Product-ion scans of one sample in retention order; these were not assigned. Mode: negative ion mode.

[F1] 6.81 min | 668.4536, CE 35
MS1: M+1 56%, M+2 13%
m/e       intensity
100.933   93
112.985   4
115.920   45
141.034   3
148.100   3
148.107   4
158.975   100
183.112   3
247.840   3
299.740   3
403.703   4
405.935   3
453.306   3
508.513   3

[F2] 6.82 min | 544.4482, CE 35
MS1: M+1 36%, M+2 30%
m/e       intensity
75.934    6
154.009   6
184.043   6
366.869   7
369.392   7
375.238   12
391.233   12
429.841   7
462.284   13
480.295   72
498.306   100
544.447   19

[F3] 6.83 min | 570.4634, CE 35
m/e       intensity
80.016    22
125.051   27
147.181   22
170.974   22
175.137   24
192.838   21
275.910   22
304.914   25
391.233   63
392.234   100
425.466   27
433.173   25
524.331   74

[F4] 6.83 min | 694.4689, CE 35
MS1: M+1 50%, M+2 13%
m/e       intensity
100.933   91
115.920   53
158.975   100
225.103   3
313.262   3
318.772   3
346.237   3
432.935   3
672.021   3

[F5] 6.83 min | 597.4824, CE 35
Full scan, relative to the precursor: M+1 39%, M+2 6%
m/e       intensity
98.076    82
161.846   99
197.062   97
242.113   92
282.226   100
371.914   98
414.377   98

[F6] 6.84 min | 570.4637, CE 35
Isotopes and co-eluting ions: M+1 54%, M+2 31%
m/e       intensity
96.997    30
131.091   34
290.176   40
327.040   37
330.363   50
359.729   51
367.147   36
480.295   64
526.336   100

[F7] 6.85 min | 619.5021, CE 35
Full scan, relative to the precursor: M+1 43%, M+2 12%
m/e       intensity
84.009    100
107.068   42
113.066   29
133.928   33
250.790   33
310.101   30
379.431   34
483.301   58
534.488   60
573.351   49

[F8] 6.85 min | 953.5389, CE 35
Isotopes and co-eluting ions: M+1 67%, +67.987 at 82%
m/e       intensity
104.098   46
108.105   43
108.109   41
110.118   44
112.985   100
113.027   48
201.062   62
245.995   70
248.959   97
314.064   69
388.912   75
694.894   71

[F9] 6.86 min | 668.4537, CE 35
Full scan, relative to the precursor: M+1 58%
m/e       intensity
100.933   98
112.985   26
115.920   32
144.099   28
158.975   100
297.326   36

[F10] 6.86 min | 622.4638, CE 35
m/e       intensity
109.958   64
112.985   100
168.163   71
175.041   80
181.786   72
181.907   66
191.787   80
201.220   65
215.858   70
240.225   80
253.736   78

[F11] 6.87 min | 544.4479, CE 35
m/e       intensity
90.908    6
96.923    5
118.908   5
119.938   6
141.928   6
184.042   7
221.867   5
257.202   6
297.771   5
375.238   8
391.232   8
462.284   8
480.296   56
498.306   100

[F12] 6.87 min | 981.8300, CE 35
m/e       intensity
122.964   10
165.047   10
178.930   10
253.216   54
299.257   16
535.471   100
588.167   15
589.938   16
646.133   15
923.595   15
945.998   13

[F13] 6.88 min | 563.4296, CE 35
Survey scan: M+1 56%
m/e       intensity
82.893    14
100.933   24
139.076   52
150.118   15
158.975   50
167.071   22
183.138   25
184.009   16
186.977   14
326.946   16
350.786   18
462.145   14
509.654   15
563.429   100

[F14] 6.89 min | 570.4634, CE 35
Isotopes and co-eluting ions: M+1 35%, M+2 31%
m/e       intensity
93.098    17
129.901   18
172.882   16
267.873   17
388.781   19
391.232   32
392.235   47
469.801   17
504.524   16
524.332   53
570.463   100

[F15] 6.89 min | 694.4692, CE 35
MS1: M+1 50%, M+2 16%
m/e       intensity
86.914    2
100.933   87
115.920   53
147.194   2
158.949   1
158.975   100
345.856   2
355.936   2
464.403   1
542.147   1
648.533   2
689.452   2

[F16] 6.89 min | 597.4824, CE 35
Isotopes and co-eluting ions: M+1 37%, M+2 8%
m/e       intensity
91.031    84
125.016   100
143.052   87
326.771   94

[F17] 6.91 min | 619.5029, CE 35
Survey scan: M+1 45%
m/e       intensity
84.009    45
90.093    27
99.861    28
127.955   34
145.859   32
150.126   28
232.124   27
269.832   30
374.800   29
482.298   28
573.469   100

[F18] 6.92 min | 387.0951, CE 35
m/e       intensity
99.893    75
149.009   100
165.040   99
165.119   71
168.120   74
218.781   79

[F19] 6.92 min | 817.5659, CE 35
m/e       intensity
90.108    37
97.073    42
125.003   90
126.906   55
133.972   58
147.112   62
168.840   80
191.946   81
203.102   73
221.160   75
501.765   88
603.806   100

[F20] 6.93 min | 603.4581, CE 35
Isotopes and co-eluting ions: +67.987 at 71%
m/e       intensity
102.963   48
107.087   67
182.931   46
194.141   51
253.216   64
521.212   55
603.456   100

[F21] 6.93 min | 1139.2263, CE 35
m/e       intensity
113.104   20
115.920   82
116.115   22
158.975   100
177.197   31
190.154   26
334.397   35
337.990   35
365.938   37
552.757   33
725.368   33
972.919   38

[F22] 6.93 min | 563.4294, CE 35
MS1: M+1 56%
m/e       intensity
100.933   36
139.076   42
143.149   16
158.171   19
158.975   25
165.937   20
167.070   18
201.204   16
204.229   18
275.262   19
347.914   18
403.787   18
563.429   100

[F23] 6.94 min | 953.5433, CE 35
m/e       intensity
96.086    42
103.993   47
130.028   66
138.066   70
151.913   74
229.070   92
449.880   91
456.925   91
473.463   100
485.256   97
569.726   91

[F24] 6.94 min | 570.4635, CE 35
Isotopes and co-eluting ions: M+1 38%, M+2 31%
m/e       intensity
138.184   27
248.064   22
301.972   27
351.194   27
358.441   24
377.971   21
391.233   46
392.235   100
416.235   27
524.331   47
529.701   26
546.483   28
570.465   44

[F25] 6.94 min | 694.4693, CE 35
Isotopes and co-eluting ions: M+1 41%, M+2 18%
m/e       intensity
100.933   71
115.920   50
158.974   100
240.934   9
337.152   10
341.419   10
510.947   10
630.575   10
648.532   12

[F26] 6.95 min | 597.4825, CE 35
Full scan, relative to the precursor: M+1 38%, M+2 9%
m/e       intensity
153.119   42
310.273   100
429.411   46
462.928   52
552.496   74

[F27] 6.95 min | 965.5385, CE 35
m/e       intensity
104.100   57
125.047   84
183.205   90
332.746   98
513.038   99
565.852   97
702.099   100
771.592   100
852.941   97

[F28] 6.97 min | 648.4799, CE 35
m/e       intensity
112.985   100
198.114   22
341.422   24
480.295   52
520.065   25
612.393   28

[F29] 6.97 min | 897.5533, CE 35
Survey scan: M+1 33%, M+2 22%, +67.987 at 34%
m/e       intensity
100.128   32
105.987   41
110.083   31
112.985   100
149.015   41
149.931   39
151.844   51
408.676   64
478.815   67
492.979   66
603.484   69
697.646   60

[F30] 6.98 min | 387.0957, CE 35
m/e       intensity
64.031    64
72.043    67
74.068    74
76.895    76
136.894   100
165.040   87

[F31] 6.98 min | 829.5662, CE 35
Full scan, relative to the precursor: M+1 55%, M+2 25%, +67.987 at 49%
m/e       intensity
98.881    16
112.985   100
112.989   25
122.047   15
124.998   17
166.989   22
200.190   21
285.774   25
319.654   22
395.243   25
653.281   24
701.558   55
736.628   24
760.977   23

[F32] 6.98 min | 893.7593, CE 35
m/e       intensity
99.102    19
279.231   100
281.246   34
371.888   39
505.369   29
561.486   93
657.331   36
809.989   33
870.842   33

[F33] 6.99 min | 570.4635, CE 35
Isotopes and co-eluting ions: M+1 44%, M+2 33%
m/e       intensity
89.063    17
101.094   18
391.232   55
392.235   100
480.295   25
524.331   69

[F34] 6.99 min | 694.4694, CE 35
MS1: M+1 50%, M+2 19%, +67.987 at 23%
m/e       intensity
83.021    8
97.961    10
100.933   100
115.920   49
118.991   8
158.974   100
202.057   8
245.293   8
297.695   11
374.702   9
540.262   9
548.117   9
630.528   13
648.528   11

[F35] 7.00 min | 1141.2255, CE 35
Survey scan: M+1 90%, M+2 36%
m/e       intensity
158.975   100
397.897   66
405.254   76
560.807   63
642.786   65
645.525   63

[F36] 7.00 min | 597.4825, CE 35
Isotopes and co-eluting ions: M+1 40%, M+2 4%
m/e       intensity
186.917   71
251.215   66
263.827   68
286.106   79
288.064   70
293.097   66
338.144   88
474.567   69
552.500   100

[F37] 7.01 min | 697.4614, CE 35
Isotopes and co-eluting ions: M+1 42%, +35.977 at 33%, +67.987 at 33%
m/e       intensity
107.067   22
112.985   58
279.231   100
281.247   22
335.230   20
354.670   23
402.969   23
431.651   24
535.015   26
561.487   30
629.474   93

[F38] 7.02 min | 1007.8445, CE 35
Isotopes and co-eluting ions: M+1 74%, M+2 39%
m/e       intensity
107.088   16
201.042   17
279.231   100
325.788   23
331.752   20
334.369   22
388.188   23
514.201   23
528.317   28
561.110   22
561.486   93
602.269   23
737.844   25

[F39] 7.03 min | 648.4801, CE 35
m/e       intensity
112.985   100
211.938   27
247.044   26
261.262   25
480.297   35
602.488   53
612.393   37

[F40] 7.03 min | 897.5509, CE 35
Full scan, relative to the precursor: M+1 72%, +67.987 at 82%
m/e       intensity
101.027   48
114.961   50
142.812   66
170.059   61
445.244   85
558.114   86
701.561   93
761.418   100
795.494   83

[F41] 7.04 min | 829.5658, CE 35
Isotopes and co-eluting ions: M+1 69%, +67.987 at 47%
m/e       intensity
89.983    25
112.985   100
124.976   44
294.996   58
352.979   56
429.261   60
591.458   62
619.759   58
701.553   64
737.516   51

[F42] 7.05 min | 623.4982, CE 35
m/e       intensity
302.984   90
536.552   77
549.100   77
561.761   100
593.561   97

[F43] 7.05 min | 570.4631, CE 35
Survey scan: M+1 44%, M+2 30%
m/e       intensity
85.055    21
211.956   23
231.851   24
251.942   23
288.177   22
292.708   23
391.231   49
392.235   100
399.715   22
453.664   22
480.293   32
513.462   21
524.331   73
535.954   25

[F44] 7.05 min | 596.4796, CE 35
m/e       intensity
123.997   100
144.865   77
232.023   88
258.259   96
260.150   84
351.996   84

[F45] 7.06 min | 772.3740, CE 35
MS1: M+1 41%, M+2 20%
m/e       intensity
100.933   33
115.920   17
158.974   32
196.817   7
228.167   5
349.990   6
350.064   7
366.281   7
375.238   8
462.284   84
485.750   7
594.381   100
645.321   7
726.478   78

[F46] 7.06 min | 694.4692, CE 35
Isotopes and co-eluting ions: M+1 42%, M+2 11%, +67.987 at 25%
m/e       intensity
100.933   91
115.920   60
127.018   24
158.974   100
278.747   27
433.837   30
436.849   24
636.262   32

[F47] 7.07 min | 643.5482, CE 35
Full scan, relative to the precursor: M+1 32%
m/e       intensity
177.196   31
334.826   26
433.163   27
464.272   35
465.271   80
505.320   25
507.321   74
597.368   100

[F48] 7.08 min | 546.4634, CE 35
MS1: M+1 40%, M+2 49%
m/e       intensity
85.074    35
103.042   36
178.058   40
247.125   38
272.142   41
393.413   38
482.296   79
500.309   100

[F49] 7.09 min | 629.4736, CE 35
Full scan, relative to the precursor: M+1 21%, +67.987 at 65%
m/e       intensity
107.068   29
120.929   24
259.035   32
279.231   100
455.758   31
629.473   90

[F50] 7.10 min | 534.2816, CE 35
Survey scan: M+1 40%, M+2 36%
m/e       intensity
81.982    52
86.024    49
90.884    47
299.857   49
327.269   50
335.307   47
400.069   65
470.214   81
480.295   63
498.307   100
534.281   58

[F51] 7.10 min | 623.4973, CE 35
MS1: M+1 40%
m/e       intensity
81.971    72
105.001   74
251.040   78
309.012   100
392.193   88
409.090   95
436.432   92

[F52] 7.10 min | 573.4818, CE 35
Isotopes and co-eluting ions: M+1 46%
m/e       intensity
113.976   59
164.927   100
174.955   77
211.217   62
276.159   56
344.213   53
383.694   57
481.295   77
527.339   99

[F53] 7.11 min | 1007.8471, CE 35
m/e       intensity
118.840   36
125.041   37
155.969   43
212.965   46
279.231   88
294.174   48
324.860   46
335.814   55
462.445   51
561.486   100

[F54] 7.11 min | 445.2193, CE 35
m/e       intensity
68.995    34
77.915    4
86.092    4
104.953   10
109.044   4
110.975   6
112.985   100
200.015   4
235.189   4
246.211   4
248.786   4
254.723   4
367.942   4
413.030   4

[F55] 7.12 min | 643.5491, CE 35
m/e       intensity
158.178   18
172.107   22
182.938   18
202.066   17
241.876   24
311.168   20
447.247   24
464.273   46
465.271   100
506.319   22
507.319   93
597.369   82
599.667   17

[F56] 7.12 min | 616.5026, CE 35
m/e       intensity
102.046   2
120.029   2
126.910   2
234.926   2
375.237   16
401.808   2
462.284   11
480.295   100
480.335   4
497.933   2
554.314   5
570.345   42

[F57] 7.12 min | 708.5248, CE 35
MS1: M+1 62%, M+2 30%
m/e       intensity
119.143   72
123.854   72
310.870   92
392.478   73
432.921   100
435.679   91
533.537   83

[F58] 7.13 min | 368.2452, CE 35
m/e       intensity
82.026    13
125.095   16
199.045   21
224.076   60
241.266   16
251.998   18
264.034   21
268.066   25
296.097   46
324.092   100

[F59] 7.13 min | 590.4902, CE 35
m/e       intensity
184.158   62
255.239   68
265.984   70
327.018   63
352.347   67
590.489   100

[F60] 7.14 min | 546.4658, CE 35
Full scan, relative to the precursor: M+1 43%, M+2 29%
m/e       intensity
81.958    13
90.917    11
140.970   12
222.867   16
427.820   13
482.299   68
500.306   100
508.300   14
546.464   18

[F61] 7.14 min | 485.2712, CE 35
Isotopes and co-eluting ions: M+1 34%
m/e       intensity
100.933   57
106.124   14
115.920   22
116.928   63
153.022   59
275.214   15
485.272   100

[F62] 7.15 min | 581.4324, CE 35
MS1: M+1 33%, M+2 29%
m/e       intensity
138.082   22
163.877   29
173.823   21
221.155   24
240.926   24
244.828   23
328.046   23
535.475   72
581.431   100

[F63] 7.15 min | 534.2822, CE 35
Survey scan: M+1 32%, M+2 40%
m/e       intensity
117.123   58
125.057   57
149.005   55
480.296   100
498.305   87

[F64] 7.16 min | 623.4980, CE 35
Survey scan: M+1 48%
m/e       intensity
92.920    83
315.889   79
374.199   91
407.432   94
487.256   100
498.905   91

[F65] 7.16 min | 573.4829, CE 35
m/e       intensity
76.930    46
84.084    49
130.063   47
164.926   100
174.956   87
177.011   49
217.988   49
242.942   69
444.006   58
527.335   79
569.193   50

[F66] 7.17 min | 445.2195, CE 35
m/e       intensity
68.995    32
104.953   7
112.985   100
202.916   5
226.261   6
231.117   5
235.119   4
240.928   7
280.310   5

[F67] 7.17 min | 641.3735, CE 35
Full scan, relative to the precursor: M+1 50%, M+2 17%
m/e       intensity
241.299   10
259.018   8
319.863   8
388.081   8
463.273   32
464.274   100
505.317   14
506.321   97
528.828   8
596.370   84

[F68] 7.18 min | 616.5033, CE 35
m/e       intensity
153.073   3
171.947   2
184.042   2
194.933   2
326.210   2
373.224   3
375.237   18
462.284   8
480.295   100
552.332   4
554.314   7
570.345   51
607.266   2

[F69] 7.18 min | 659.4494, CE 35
m/e       intensity
112.985   6
117.106   2
158.975   2
323.750   2
375.237   9
376.240   10
405.991   2
463.287   12
477.713   2
480.296   33
481.298   100
567.853   2
595.388   3
613.394   83

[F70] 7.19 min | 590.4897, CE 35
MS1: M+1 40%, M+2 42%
m/e       intensity
154.160   94
169.112   92
354.742   92
402.296   100

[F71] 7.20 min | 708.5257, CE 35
m/e       intensity
125.025   75
191.236   79
235.930   75
236.012   90
440.027   72
512.489   100
582.845   91

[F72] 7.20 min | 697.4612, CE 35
m/e       intensity
89.906    39
145.859   44
234.234   42
236.104   42
236.137   42
256.861   53
279.230   79
281.247   58
293.174   53
323.704   50
369.074   58
454.095   43
620.263   46
629.474   100

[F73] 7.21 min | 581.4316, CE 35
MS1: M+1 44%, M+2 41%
m/e       intensity
86.034    10
125.077   10
178.054   11
186.004   11
190.932   10
196.174   10
253.216   12
255.232   35
281.245   12
382.417   11
452.994   11
462.742   11
535.473   33
581.432   100

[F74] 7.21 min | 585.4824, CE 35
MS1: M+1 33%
m/e       intensity
74.980    73
86.938    75
121.049   84
139.006   100
180.035   96
237.732   89
269.017   83

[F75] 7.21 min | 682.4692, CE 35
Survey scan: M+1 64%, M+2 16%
m/e       intensity
85.973    10
100.933   91
115.920   40
118.091   9
158.974   100
183.788   10
334.176   10
486.362   11

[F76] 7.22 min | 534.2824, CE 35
m/e       intensity
80.990    99
104.973   91
125.083   87
152.956   78
160.972   95
333.762   100
397.153   98
498.302   96

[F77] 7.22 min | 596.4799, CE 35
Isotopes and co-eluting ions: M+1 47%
m/e       intensity
112.868   72
140.956   72
163.860   81
176.797   74
197.184   100
333.197   75

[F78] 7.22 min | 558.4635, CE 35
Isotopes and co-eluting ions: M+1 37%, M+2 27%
m/e       intensity
92.114    33
128.897   28
178.884   31
220.922   26
321.157   33
376.446   28
420.083   31
558.464   100

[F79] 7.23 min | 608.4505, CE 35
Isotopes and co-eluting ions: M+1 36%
m/e       intensity
91.086    11
125.080   9
276.986   9
279.232   29
280.235   34
281.247   60
282.250   58
430.133   10
562.490   100

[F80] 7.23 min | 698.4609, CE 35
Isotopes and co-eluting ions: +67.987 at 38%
m/e       intensity
112.986   38
125.021   40
182.015   34
312.229   32
447.247   29
480.297   34
522.346   100
585.964   32
633.653   34
635.821   33
654.438   37

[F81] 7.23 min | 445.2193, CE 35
m/e       intensity
68.995    23
104.863   5
104.953   14
112.985   100
170.859   6
181.054   5
258.268   5
270.723   6
369.035   6

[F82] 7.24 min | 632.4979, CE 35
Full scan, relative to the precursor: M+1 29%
m/e       intensity
143.164   11
201.123   11
586.494   38
608.797   12
632.499   100

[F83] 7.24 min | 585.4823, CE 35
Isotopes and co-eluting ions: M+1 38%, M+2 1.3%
m/e       intensity
139.007   12
141.959   10
281.247   14
299.257   22
305.247   100

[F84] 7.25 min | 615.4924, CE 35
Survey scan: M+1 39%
m/e       intensity
83.336    15
92.608    14
108.481   17
147.296   18
147.306   25
147.315   58
147.324   23
147.334   22
147.352   17
163.587   17
173.404   100
196.266   16
252.093   17
540.782   15

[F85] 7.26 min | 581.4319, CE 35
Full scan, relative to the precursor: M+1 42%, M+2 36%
m/e       intensity
112.985   34
138.839   30
147.974   24
212.973   30
214.124   33
243.097   33
355.835   30
431.348   30
484.409   29
493.204   34
507.360   33
535.480   34
578.096   35
581.433   100

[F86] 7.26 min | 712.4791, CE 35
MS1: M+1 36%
m/e       intensity
90.108    21
100.934   84
115.921   83
124.982   42
154.878   24
158.969   21
158.976   100
179.930   23
328.691   21
389.469   27
546.313   24

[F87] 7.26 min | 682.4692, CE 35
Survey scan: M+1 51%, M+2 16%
m/e       intensity
100.933   78
115.920   50
116.928   2
158.975   100
215.878   2
464.114   2
517.944   3

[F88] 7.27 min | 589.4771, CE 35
m/e       intensity
112.985   64
189.036   20
248.899   27
248.959   54
262.207   21
274.819   19
316.885   30
316.946   29
374.659   20
383.141   21
445.489   19
498.522   24
553.501   100
589.478   66

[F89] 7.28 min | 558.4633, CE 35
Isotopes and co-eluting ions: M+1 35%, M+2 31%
m/e       intensity
114.115   39
156.151   39
253.213   43
296.216   35
558.464   100

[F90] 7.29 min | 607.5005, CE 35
m/e       intensity
195.138   11
219.138   18
223.133   38
247.133   25
267.268   5
279.232   31
280.094   17
281.247   24
291.122   27
293.175   6
337.164   100
504.344   19
561.414   9
561.487   41

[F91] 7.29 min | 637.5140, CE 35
m/e       intensity
84.009    15
112.985   100
159.027   13
250.746   12
258.855   13
337.284   14
409.245   13
421.757   13
432.032   13
441.172   13
549.406   16
552.497   24
618.516   17

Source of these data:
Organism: Homo sapiens
MS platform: Obitrap ID-X Tribrid
Decomposition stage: Skeletonised
Clinical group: deceased body donor
Time: 790 days post-mortem
Material: tibial bone
Method: HILIC, negative ESI, metabolomics
Title: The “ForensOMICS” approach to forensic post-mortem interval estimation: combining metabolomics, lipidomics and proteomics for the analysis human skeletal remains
